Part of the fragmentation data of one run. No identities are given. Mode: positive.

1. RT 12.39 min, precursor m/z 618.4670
[237.1011,14%]
[315.0549,82%]
[316.0617,13%]
[317.0575,51%]
[333.0673,80%]
[335.0653,54%]
[336.0671,15%]
[521.2243,100%]
[522.2293,38%]
[523.2209,30%]
[577.2857,80%]
[578.2888,30%]
[579.2885,34%]
[580.2876,13%]

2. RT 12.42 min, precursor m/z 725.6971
[226.9496,9%]
[388.8531,4%]
[603.5649,4%]
[685.4329,100%]
[686.4352,42%]
[687.4429,10%]

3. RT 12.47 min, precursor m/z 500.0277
[158.9635,19%]
[226.9507,100%]
[294.9374,9%]
[297.8266,4%]
[362.9273,10%]
[430.9134,5%]
[496.5708,12%]
[497.5780,9%]

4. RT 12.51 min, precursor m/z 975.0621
[159.0074,28%]
[227.0094,100%]
[228.0140,18%]
[295.0112,18%]
[363.0206,54%]
[431.0220,47%]
[480.6665,13%]
[499.0319,22%]
[567.0356,13%]
[635.0280,14%]
[703.0380,42%]
[771.0490,13%]
[839.0515,49%]
[907.0527,22%]

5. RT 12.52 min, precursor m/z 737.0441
[159.0034,16%]
[227.0074,100%]
[301.0769,6%]
[327.3065,8%]
[363.0190,21%]
[431.0182,30%]
[469.1133,7%]
[494.6941,8%]
[567.0291,18%]
[635.0341,14%]
[698.6993,8%]
[703.0275,8%]
[734.0293,7%]
[734.7465,7%]

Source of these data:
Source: Cyanobacteria
Instrument: maXis
Study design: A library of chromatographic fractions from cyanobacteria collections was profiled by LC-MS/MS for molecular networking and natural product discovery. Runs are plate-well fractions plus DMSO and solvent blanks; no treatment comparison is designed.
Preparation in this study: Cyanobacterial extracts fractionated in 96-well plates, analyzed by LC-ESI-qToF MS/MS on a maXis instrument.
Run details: method: LC-ESI-qToF MS/MS, maXis
Project: Cyanobacteria
